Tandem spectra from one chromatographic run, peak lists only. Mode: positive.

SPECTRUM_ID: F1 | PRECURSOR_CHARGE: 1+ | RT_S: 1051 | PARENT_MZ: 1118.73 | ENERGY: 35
731.41:0.458
905.86:0.572
1091.90:1.000

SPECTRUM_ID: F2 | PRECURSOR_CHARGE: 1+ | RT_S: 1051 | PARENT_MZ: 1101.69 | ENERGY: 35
339.19:0.052
485.31:0.187
486.22:0.067
607.25:0.081
647.28:0.286
665.24:1.000
891.72:0.078
988.55:0.058
1043.43:0.201
1083.55:0.287

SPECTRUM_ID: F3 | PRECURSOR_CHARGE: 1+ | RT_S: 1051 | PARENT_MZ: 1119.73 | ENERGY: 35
391.03:0.231
955.35:1.000

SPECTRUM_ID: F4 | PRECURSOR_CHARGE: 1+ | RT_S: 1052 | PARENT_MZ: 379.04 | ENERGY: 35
310.00:0.341
310.96:1.000

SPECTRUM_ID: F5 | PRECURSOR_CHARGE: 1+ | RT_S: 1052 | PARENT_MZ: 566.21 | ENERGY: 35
207.04:0.500
225.07:1.000
386.52:0.174
474.44:0.117
485.52:0.173
486.51:0.292
531.00:0.194
548.02:0.443
548.78:0.108
557.59:0.098

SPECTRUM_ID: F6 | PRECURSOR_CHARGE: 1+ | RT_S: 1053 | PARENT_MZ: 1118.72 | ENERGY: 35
339.06:0.382
680.36:0.210
1057.91:0.111
1086.67:1.000

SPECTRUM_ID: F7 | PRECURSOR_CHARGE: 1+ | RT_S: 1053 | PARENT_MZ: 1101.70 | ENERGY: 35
485.29:0.177
486.22:0.065
504.32:0.064
607.23:0.076
632.40:0.055
647.24:0.307
665.23:1.000
891.36:0.061
1043.48:0.176
1083.53:0.271

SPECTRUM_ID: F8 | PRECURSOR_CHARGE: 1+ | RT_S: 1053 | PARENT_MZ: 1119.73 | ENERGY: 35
1083.42:1.000

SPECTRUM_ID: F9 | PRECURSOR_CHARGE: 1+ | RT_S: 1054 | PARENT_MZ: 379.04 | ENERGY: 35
310.00:0.342
310.97:1.000

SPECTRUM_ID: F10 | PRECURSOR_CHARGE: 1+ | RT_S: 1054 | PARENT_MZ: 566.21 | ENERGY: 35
207.12:0.872
225.28:1.000
304.09:0.266
386.29:0.306
520.07:0.285
530.80:0.413
533.41:0.377
536.87:0.206
548.42:0.458
554.71:0.603

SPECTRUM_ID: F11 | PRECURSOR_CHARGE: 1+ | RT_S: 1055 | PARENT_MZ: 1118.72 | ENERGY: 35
667.23:0.302
869.90:0.050
910.54:0.288
1061.77:1.000
1090.32:0.158
1100.73:0.175

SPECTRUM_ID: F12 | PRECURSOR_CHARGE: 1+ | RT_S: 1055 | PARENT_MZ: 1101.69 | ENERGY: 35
485.25:0.166
486.17:0.058
607.32:0.083
647.24:0.321
665.30:1.000
891.37:0.075
892.44:0.067
970.35:0.056
1043.34:0.174
1083.61:0.241

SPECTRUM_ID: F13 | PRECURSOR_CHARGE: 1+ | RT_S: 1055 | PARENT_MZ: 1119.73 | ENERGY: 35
963.71:0.506
977.74:1.000

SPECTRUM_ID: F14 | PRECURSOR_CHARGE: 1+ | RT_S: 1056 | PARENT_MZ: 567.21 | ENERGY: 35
207.23:0.472
225.06:1.000
226.07:0.336
434.14:0.283
486.77:0.234
521.20:0.232
539.71:0.276
548.05:0.228
548.91:0.225
558.30:0.316

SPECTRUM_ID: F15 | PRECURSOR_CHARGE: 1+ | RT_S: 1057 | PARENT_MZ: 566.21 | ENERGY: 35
207.17:0.272
225.22:1.000
324.75:0.106
386.38:0.202
451.30:0.103
530.54:0.118
538.43:0.174
545.27:0.157
548.66:0.256
551.41:0.115

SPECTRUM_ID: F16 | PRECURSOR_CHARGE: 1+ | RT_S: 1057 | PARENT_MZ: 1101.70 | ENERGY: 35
485.33:0.186
486.32:0.074
607.38:0.101
647.29:0.308
665.26:1.000
891.44:0.055
892.43:0.065
970.59:0.057
1043.43:0.256
1083.60:0.272

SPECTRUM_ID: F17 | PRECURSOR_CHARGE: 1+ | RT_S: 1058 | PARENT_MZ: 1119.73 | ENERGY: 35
668.81:0.446
736.40:0.434
764.50:0.462
797.40:0.574
887.88:0.244
949.18:0.261
957.45:0.676
1088.27:1.000
1091.59:0.612

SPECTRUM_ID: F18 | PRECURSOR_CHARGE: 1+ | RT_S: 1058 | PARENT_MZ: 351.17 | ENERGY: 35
145.12:0.076
157.20:0.143
158.18:0.508
175.17:0.771
177.08:1.000
201.11:0.118
291.11:0.114
292.11:0.056
333.14:0.679
334.16:0.791

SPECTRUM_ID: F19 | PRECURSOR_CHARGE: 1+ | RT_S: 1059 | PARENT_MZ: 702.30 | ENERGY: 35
219.19:1.000
245.11:0.081
380.92:0.259
442.11:0.090
485.39:0.092
522.48:0.163
555.31:0.141
571.28:0.337
684.20:0.122
685.40:0.105

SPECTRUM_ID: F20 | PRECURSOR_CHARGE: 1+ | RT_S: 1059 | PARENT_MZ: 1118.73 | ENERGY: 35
668.34:0.484
682.08:0.354
1086.79:1.000

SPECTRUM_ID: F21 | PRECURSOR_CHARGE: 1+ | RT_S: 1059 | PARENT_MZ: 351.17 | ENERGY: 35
112.08:0.049
144.95:0.081
157.19:0.134
158.13:0.550
175.21:0.738
177.11:1.000
201.27:0.121
291.26:0.095
333.17:0.641
334.18:0.791

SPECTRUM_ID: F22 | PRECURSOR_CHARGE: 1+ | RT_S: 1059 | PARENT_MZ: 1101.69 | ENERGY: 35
339.32:0.061
485.30:0.168
486.24:0.092
607.38:0.090
647.26:0.257
665.24:1.000
891.35:0.065
892.39:0.083
1043.36:0.189
1083.68:0.264

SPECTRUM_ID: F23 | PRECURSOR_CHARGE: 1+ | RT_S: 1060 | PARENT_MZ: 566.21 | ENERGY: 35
225.22:0.812
281.31:0.616
346.24:0.515
374.22:0.430
388.14:0.507
391.53:0.501
398.86:0.427
467.44:0.900
546.97:0.505
548.05:1.000

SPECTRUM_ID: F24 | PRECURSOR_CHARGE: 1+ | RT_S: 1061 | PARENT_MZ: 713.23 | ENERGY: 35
272.09:0.497
291.06:0.270
357.43:0.400
359.34:1.000
381.10:0.387
551.04:0.914
567.36:0.457
578.23:0.371
597.38:0.479
623.38:0.307

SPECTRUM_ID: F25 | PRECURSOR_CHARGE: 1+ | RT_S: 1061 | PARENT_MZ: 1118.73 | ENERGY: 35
449.02:0.128
556.22:0.174
583.19:0.174
611.50:0.144
941.86:0.240
948.40:0.158
1080.75:1.000
1086.99:0.484

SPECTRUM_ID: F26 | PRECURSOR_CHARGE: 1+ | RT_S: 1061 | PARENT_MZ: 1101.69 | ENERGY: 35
485.32:0.130
486.17:0.064
504.19:0.056
607.22:0.147
647.24:0.293
665.33:1.000
891.47:0.050
892.48:0.063
1043.51:0.194
1083.52:0.336

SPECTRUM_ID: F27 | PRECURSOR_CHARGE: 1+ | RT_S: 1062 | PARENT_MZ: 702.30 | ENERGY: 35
219.20:1.000
236.65:0.339
424.17:0.092
429.02:0.104
484.08:0.070
522.64:0.126
571.33:0.090
675.68:0.074
684.16:0.194
685.32:0.159

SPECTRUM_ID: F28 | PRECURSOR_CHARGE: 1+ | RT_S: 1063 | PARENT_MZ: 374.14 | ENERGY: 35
177.12:0.552
180.17:0.044
195.16:1.000
338.53:0.058

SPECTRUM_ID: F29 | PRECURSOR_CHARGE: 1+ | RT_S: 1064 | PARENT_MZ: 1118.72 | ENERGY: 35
877.66:0.424
905.26:1.000
1024.56:0.317
1069.32:0.542
1086.47:0.527
1091.13:0.720
1100.71:0.129

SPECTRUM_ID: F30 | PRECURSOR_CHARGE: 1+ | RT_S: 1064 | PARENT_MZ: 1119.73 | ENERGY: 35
396.16:0.490
877.45:0.172
910.50:1.000
948.98:0.248
1075.89:0.218

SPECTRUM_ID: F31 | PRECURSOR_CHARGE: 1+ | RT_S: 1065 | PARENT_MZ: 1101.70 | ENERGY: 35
339.28:0.054
485.24:0.189
486.31:0.093
607.32:0.112
647.35:0.219
665.23:1.000
891.41:0.076
892.44:0.064
1043.46:0.191
1083.66:0.279

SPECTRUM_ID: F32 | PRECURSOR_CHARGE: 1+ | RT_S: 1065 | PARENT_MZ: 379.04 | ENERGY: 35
309.98:0.325
310.97:1.000

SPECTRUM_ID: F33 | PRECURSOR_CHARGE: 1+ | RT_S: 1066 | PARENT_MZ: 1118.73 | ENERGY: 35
508.13:0.107
648.50:0.250
666.23:0.593
761.45:0.327
794.49:1.000
938.06:0.614
1006.86:0.283

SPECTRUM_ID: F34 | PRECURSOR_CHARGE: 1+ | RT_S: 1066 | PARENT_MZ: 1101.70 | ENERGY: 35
339.16:0.063
485.31:0.211
486.31:0.083
607.23:0.096
647.28:0.277
665.36:1.000
891.28:0.073
892.32:0.075
1043.39:0.221
1083.59:0.268

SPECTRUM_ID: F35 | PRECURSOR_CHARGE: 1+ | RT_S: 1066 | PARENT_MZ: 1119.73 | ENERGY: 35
517.15:1.000
885.57:0.563
925.46:0.525
956.89:0.362

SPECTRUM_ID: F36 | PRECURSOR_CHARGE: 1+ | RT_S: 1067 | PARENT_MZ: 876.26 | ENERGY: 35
369.06:0.550
489.97:0.044
530.95:1.000
652.00:0.708
736.88:0.097
745.05:0.074
801.38:0.064
802.33:0.040
818.61:0.051
843.74:0.054

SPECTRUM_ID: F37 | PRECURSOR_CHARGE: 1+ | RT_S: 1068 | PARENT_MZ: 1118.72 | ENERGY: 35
609.57:0.162
873.90:0.264
1070.29:0.465
1086.98:1.000
1091.63:0.333

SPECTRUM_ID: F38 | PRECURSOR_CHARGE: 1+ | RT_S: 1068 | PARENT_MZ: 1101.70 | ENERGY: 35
339.31:0.054
485.33:0.193
486.30:0.077
607.33:0.094
647.30:0.273
665.24:1.000
891.44:0.050
970.44:0.054
1043.56:0.156
1083.53:0.295

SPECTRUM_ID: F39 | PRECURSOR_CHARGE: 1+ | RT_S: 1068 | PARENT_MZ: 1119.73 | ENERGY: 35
329.00:0.621
543.26:0.272
725.27:0.317
809.39:0.288
810.79:1.000
1101.42:0.247

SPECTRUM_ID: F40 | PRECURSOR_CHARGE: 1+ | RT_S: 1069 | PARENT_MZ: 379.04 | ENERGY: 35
309.98:0.329
310.95:1.000

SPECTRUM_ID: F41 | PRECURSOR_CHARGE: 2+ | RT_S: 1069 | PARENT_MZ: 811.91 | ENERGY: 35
666.27:0.152
680.43:0.625
722.85:0.121
736.81:1.000
737.54:0.424
788.60:0.228
793.84:0.139
802.16:0.109
1164.64:0.105
1165.55:0.166

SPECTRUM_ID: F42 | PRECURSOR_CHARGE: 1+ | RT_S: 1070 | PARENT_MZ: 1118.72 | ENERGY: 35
652.78:1.000
987.31:0.179
1048.02:0.414
1100.49:0.543

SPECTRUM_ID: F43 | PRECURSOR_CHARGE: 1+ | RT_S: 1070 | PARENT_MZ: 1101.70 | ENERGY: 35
339.16:0.071
485.28:0.189
486.37:0.080
607.27:0.126
647.26:0.253
665.33:1.000
891.47:0.058
892.39:0.067
1043.37:0.167
1083.61:0.271

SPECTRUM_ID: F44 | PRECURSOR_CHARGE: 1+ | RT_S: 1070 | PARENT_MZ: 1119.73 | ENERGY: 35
520.24:0.864
800.51:0.559
956.50:1.000

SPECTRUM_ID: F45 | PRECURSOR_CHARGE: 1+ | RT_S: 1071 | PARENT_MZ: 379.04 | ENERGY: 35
310.11:0.428
311.02:1.000

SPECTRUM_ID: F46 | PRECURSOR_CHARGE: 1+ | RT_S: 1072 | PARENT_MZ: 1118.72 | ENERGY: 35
669.94:0.691
745.35:0.650
955.94:1.000
1100.70:0.688

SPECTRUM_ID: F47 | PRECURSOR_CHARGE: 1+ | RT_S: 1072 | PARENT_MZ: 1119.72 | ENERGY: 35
742.47:0.421
812.72:0.928
1091.67:1.000

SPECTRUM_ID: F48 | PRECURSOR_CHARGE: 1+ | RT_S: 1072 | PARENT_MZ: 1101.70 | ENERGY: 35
485.29:0.165
486.31:0.087
607.36:0.089
647.24:0.300
665.22:1.000
891.47:0.052
892.37:0.060
970.54:0.057
1043.38:0.191
1083.67:0.292

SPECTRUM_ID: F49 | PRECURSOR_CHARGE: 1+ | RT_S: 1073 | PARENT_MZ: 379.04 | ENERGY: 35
310.05:0.400
310.97:1.000

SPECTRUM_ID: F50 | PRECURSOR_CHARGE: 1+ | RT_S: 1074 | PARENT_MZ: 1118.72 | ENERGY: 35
924.50:0.773
1060.32:1.000

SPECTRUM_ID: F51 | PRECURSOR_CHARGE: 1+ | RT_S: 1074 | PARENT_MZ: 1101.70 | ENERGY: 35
485.26:0.170
486.19:0.068
607.25:0.108
647.35:0.310
665.33:1.000
891.38:0.070
892.29:0.052
970.47:0.063
1043.40:0.202
1083.56:0.266

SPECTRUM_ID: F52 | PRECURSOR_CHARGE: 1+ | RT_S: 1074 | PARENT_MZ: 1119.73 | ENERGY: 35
571.21:0.618
614.92:0.429
671.19:0.166
688.11:0.475
769.31:0.184
876.81:1.000

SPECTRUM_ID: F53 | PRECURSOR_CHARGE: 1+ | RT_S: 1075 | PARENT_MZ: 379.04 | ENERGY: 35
309.99:0.341
310.97:1.000

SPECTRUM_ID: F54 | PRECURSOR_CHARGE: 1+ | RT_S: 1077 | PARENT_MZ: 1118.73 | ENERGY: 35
466.87:0.248
667.18:0.389
671.43:0.585
852.08:0.279
894.07:0.217
914.55:0.430
1090.72:0.378
1101.53:1.000

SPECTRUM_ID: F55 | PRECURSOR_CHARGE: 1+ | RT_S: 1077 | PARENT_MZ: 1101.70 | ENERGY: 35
485.34:0.165
486.27:0.060
607.12:0.075
647.35:0.269
665.22:1.000
891.43:0.066
892.42:0.075
970.51:0.049
1043.35:0.188
1083.71:0.248

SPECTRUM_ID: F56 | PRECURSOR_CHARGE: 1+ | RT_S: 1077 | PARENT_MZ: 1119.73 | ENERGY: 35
389.18:0.096
672.30:0.105
816.79:0.092
1008.22:0.113
1060.08:1.000

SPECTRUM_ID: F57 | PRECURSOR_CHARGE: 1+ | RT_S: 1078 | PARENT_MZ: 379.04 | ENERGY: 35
310.14:0.442
311.00:1.000

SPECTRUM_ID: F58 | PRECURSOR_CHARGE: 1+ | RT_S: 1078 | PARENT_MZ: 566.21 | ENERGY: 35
385.84:0.233
422.02:0.193
445.36:0.209
506.75:0.369
521.57:0.257
527.29:0.206
531.10:1.000
534.87:0.380
536.16:0.297
547.96:0.422

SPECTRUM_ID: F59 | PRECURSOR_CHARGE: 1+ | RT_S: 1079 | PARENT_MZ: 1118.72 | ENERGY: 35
509.15:1.000
767.60:0.294
961.92:0.239

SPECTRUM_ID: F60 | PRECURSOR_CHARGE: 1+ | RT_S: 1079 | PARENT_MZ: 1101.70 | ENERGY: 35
485.32:0.196
486.24:0.062
504.23:0.061
607.22:0.118
647.35:0.234
665.26:1.000
891.30:0.062
892.46:0.070
1043.52:0.167
1083.63:0.306

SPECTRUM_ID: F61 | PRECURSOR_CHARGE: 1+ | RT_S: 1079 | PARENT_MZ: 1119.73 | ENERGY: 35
470.60:0.358
876.92:0.471
877.95:0.822
956.24:1.000

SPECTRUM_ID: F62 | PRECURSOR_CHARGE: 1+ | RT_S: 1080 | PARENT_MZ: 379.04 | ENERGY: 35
310.00:0.298
310.96:1.000

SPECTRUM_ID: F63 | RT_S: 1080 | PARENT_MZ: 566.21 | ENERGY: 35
219.97:0.578
220.98:0.343
332.25:0.629
361.26:0.695
419.59:0.423
443.69:0.737
481.37:0.599
507.14:1.000
533.62:0.414
538.86:0.537

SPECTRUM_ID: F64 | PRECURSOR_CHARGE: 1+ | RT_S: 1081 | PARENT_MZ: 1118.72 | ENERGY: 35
390.95:0.349
1007.58:0.277
1085.91:1.000

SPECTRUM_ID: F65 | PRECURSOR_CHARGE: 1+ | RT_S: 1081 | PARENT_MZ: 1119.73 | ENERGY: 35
571.24:0.516
634.25:0.517
728.35:0.398
797.46:1.000
833.52:0.517

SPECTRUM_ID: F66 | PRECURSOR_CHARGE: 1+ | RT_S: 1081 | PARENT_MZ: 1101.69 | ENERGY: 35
485.31:0.181
486.24:0.079
607.30:0.111
647.35:0.297
665.25:1.000
891.40:0.065
892.43:0.070
970.49:0.067
1043.61:0.149
1083.56:0.252

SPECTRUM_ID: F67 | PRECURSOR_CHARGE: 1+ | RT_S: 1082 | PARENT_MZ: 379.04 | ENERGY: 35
309.98:0.310
310.96:1.000

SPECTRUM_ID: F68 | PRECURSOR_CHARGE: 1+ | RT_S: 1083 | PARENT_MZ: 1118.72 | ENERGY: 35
539.47:0.828
739.52:0.420
802.02:1.000
1118.78:0.115

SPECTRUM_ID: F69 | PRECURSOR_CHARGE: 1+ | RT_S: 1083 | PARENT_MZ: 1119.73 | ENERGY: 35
655.07:0.822
819.89:0.276
866.97:0.121
971.10:1.000
1045.60:0.794

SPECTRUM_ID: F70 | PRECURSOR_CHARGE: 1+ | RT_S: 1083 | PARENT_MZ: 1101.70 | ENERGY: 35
485.24:0.175
486.28:0.069
607.36:0.084
647.33:0.265
665.24:1.000
891.41:0.062
892.48:0.063
970.44:0.060
1043.27:0.160
1083.55:0.313

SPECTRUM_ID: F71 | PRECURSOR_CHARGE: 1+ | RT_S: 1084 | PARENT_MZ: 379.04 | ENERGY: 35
310.05:0.365
310.98:1.000

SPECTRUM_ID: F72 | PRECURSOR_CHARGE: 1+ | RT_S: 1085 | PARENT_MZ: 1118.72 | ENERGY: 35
625.29:0.414
668.17:0.376
941.45:1.000
970.65:0.533

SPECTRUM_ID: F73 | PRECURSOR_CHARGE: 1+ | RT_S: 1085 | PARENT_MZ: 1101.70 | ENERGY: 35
339.27:0.053
485.32:0.175
486.27:0.070
607.25:0.102
647.26:0.267
665.21:1.000
891.41:0.075
892.33:0.071
1043.39:0.176
1083.54:0.310

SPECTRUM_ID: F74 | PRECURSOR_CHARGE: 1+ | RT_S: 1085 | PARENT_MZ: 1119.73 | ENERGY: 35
511.27:0.280
586.27:0.447
847.67:0.407
1030.28:0.274
1046.97:0.474
1060.22:1.000
1078.21:0.627
1087.65:0.506

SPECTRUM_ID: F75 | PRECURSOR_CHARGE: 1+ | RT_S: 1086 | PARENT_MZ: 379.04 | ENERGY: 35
310.00:0.314
311.00:1.000

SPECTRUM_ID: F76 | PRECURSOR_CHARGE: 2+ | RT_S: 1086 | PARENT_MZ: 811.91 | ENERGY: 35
666.23:0.114
680.22:0.499
680.95:0.322
723.08:0.160
736.76:1.000
737.47:0.752
788.34:0.206
789.00:0.157
1165.57:0.188
1166.54:0.110

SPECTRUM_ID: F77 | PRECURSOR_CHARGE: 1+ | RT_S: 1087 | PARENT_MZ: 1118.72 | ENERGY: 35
667.32:1.000
1005.63:0.290
1090.56:0.662

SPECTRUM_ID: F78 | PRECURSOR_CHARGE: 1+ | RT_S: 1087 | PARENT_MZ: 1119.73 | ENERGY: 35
610.29:0.292
948.92:1.000
1059.72:0.170
1066.47:0.538
1076.59:0.206

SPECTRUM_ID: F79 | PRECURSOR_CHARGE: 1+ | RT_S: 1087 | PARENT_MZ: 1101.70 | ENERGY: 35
485.25:0.165
486.28:0.097
607.29:0.112
647.34:0.277
665.29:1.000
891.36:0.083
892.33:0.065
970.44:0.057
1043.53:0.163
1083.54:0.304

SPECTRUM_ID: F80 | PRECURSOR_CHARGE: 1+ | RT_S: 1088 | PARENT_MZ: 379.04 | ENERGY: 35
309.99:0.314
310.94:1.000

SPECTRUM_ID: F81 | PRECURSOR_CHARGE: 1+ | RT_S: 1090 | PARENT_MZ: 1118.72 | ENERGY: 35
371.15:0.295
444.56:0.215
608.37:0.891
811.46:0.678
1100.75:1.000

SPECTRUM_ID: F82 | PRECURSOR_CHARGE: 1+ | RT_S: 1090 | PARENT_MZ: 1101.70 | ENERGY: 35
339.28:0.065
485.22:0.123
486.22:0.078
504.28:0.073
607.27:0.075
647.29:0.234
665.32:1.000
891.63:0.112
1043.38:0.210
1083.56:0.304

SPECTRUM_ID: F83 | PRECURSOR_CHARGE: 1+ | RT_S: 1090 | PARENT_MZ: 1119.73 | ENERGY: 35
749.59:1.000
1100.65:0.517
1101.61:0.111

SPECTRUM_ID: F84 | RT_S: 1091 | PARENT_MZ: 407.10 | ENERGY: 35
175.09:0.042
179.07:0.067
221.07:0.390
244.05:0.072
259.16:0.154
260.17:0.084
261.18:0.288
278.00:1.000
332.07:0.176
389.07:0.053

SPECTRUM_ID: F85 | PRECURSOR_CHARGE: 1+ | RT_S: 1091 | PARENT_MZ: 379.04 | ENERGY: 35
309.93:0.312
310.98:1.000

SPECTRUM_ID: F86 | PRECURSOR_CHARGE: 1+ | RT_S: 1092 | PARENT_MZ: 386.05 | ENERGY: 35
209.10:0.085
239.98:0.077
256.97:1.000
311.06:0.119

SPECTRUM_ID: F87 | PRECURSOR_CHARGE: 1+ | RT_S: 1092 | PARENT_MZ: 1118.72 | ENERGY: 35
736.39:0.329
892.66:0.870
971.31:0.495
1054.31:1.000

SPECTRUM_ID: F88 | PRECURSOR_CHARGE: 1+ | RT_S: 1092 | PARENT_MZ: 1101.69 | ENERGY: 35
485.29:0.169
486.27:0.083
607.39:0.092
647.39:0.326
665.33:1.000
891.34:0.066
892.42:0.064
970.39:0.068
1043.45:0.177
1083.55:0.364

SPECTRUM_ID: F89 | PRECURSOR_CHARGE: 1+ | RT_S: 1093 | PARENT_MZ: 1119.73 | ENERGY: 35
666.96:0.736
906.42:0.648
973.50:0.769
1086.36:1.000
1091.62:0.361
1100.94:0.355

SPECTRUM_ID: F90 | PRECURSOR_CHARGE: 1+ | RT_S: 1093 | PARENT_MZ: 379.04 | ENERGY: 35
310.05:0.367
310.97:1.000

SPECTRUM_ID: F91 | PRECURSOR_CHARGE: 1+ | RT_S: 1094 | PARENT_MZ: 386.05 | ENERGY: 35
209.09:0.091
239.95:0.077
256.94:1.000
311.06:0.105

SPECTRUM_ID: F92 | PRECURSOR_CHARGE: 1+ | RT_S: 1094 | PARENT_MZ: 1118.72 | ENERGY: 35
616.04:1.000
629.67:0.614
872.31:0.692
958.95:0.958
1076.83:0.462

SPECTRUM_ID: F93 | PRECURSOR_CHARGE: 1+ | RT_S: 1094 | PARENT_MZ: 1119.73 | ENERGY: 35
663.48:0.848
849.09:0.433
927.57:1.000
944.70:0.390

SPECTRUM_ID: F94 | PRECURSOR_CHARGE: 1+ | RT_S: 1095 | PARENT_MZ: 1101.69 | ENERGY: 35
339.10:0.062
485.32:0.172
486.33:0.059
607.23:0.099
647.27:0.287
665.21:1.000
891.39:0.107
892.41:0.084
1043.49:0.185
1083.56:0.283

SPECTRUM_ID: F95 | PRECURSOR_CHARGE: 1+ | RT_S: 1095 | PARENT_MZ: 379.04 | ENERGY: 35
310.16:0.488
311.01:1.000

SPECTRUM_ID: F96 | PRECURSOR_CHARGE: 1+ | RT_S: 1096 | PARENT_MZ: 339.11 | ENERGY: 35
147.06:1.000

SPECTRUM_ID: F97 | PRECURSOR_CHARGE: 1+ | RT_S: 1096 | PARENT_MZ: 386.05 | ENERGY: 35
209.07:0.091
240.05:0.088
257.07:1.000
311.08:0.126

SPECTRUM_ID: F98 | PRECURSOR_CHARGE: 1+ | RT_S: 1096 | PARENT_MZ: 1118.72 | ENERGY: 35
476.96:0.109
938.36:1.000
1077.99:0.648

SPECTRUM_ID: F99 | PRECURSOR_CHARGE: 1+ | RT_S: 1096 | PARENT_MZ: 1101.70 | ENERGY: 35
485.27:0.220
486.21:0.088
607.38:0.097
647.31:0.331
665.25:1.000
891.44:0.076
892.39:0.079
970.40:0.056
1043.44:0.188
1083.62:0.279

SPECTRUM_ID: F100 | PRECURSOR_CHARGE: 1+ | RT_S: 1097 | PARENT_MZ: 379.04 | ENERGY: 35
309.99:0.288
310.96:1.000

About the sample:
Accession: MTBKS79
